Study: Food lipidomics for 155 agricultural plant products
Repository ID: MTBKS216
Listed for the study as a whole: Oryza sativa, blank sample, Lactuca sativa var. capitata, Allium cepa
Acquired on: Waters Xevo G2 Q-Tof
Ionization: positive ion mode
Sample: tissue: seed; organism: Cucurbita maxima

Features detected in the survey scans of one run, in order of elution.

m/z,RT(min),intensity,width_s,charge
811.7471,12.59,3.6e2,4,-
135.1052,12.59,3.0e2,2,-
447.3377,12.59,3.0e2,3,-
190.9613,12.59,1.5e3,2,-
519.2984,12.59,1.4e3,3,-
898.7848,12.59,1.0e3,2,-
820.7525,12.59,3.0e2,5,-
235.1565,12.59,2.0e2,2,-
1019.9795,12.59,1.3e3,3,-
902.8208,12.59,7.2e2,2,-
164.9547,12.59,5.9e2,2,-
241.7049,12.59,5.3e2,3,-
1045.9884,12.59,5.2e2,2,-
119.0899,12.59,5.1e2,4,-
693.4431,12.59,5.0e2,4,-
518.2977,12.59,4.7e2,3,-
820.7173,12.59,4.3e2,2,-
433.3245,12.59,2.9e2,3,-
217.1095,12.59,2.7e2,2,-
235.1867,12.59,2.3e2,4,-
874.7885,12.60,7.4e2,4,-
157.0895,12.60,7.0e2,3,-
171.1295,12.60,3.8e2,2,-
449.3552,12.60,3.4e2,2,-
852.7780,12.60,3.4e2,2,-
130.1610,12.60,2.2e2,3,-
392.2829,12.60,2.6e3,3,-
1018.9611,12.61,1.5e3,3,-
449.3348,12.61,8.5e2,3,-
1044.9899,12.61,7.2e2,3,-
838.7621,12.61,6.0e2,1,-
691.5114,12.61,5.9e2,1,-
712.4935,12.61,5.2e2,5,-
485.4185,12.61,3.0e2,3,-
147.9315,12.61,2.4e3,31,-
267.1462,12.61,8.0e2,10,-
477.3650,12.61,7.2e2,1,-
796.7154,12.61,4.7e2,3,-
293.1773,12.61,3.8e2,2,-
445.4175,12.61,3.5e2,2,-
718.5379,12.61,2.5e2,2,-
517.3013,12.62,8.9e2,2,-
899.7724,12.62,4.0e2,5,-
311.1654,12.62,3.6e2,2,-
163.1333,12.62,3.5e2,4,-
291.1948,12.62,3.4e2,3,-
691.4898,12.62,3.4e2,3,-
400.3486,12.62,3.0e2,2,-
237.1798,12.62,2.5e2,2,-
837.7559,12.62,2.3e2,2,-
190.9585,12.62,1.2e3,2,-
171.1495,12.62,1.2e3,7,-
796.7447,12.62,7.9e2,4,-
135.1018,12.62,7.2e2,2,-
794.7406,12.62,7.1e2,1,-
371.3166,12.62,6.9e2,2,-
187.1268,12.62,6.4e2,1,-
179.0685,12.62,5.5e2,3,-
244.1919,12.62,2.6e2,1,-
524.3957,12.62,2.4e2,2,-
293.1708,12.62,2.3e2,2,-
416.3760,12.62,2.2e2,2,-
782.7018,12.63,6.2e2,3,-
134.1204,12.63,3.8e2,5,-
123.9322,12.63,2.7e2,5,-
807.7151,12.63,2.4e2,2,-
193.1461,12.63,9.4e2,4,-
211.1706,12.63,4.4e2,3,-
780.6889,12.63,3.4e2,3,-
329.0039,12.63,2.4e2,2,-
114.0923,12.63,1.0e3,8,-
848.7608,12.63,9.6e2,6,-
139.0444,12.63,8.4e2,2,-
808.7231,12.63,8.0e2,2,-
904.8158,12.63,7.7e2,2,-
782.7152,12.63,6.2e2,3,-
873.7600,12.63,4.0e2,3,-
692.4941,12.63,3.7e2,2,-
228.1960,12.64,2.3e3,2,-
392.2868,12.64,2.2e3,5,-
444.4075,12.64,6.3e2,2,-
902.8121,12.64,5.6e2,2,-
190.9637,12.64,5.3e2,2,-
441.2833,12.64,3.0e2,2,-
107.9694,12.64,2.0e2,4,-
251.1834,12.64,1.4e3,5,-
428.3849,12.64,8.0e2,4,-
766.6885,12.64,5.8e2,2,-
226.1743,12.64,4.3e2,2,-
691.5035,12.64,3.9e2,1,-
421.3405,12.64,3.8e2,3,-
783.7396,12.64,2.3e2,2,-
193.1411,12.65,8.5e2,5,-
692.5200,12.65,6.0e2,2,-
185.1159,12.65,3.4e2,5,-
157.0826,12.65,2.9e2,4,-
128.1066,12.65,2.3e2,3,-
151.0964,12.65,7.4e2,2,-
874.7758,12.65,7.4e2,2,-
810.7512,12.65,5.7e2,2,-
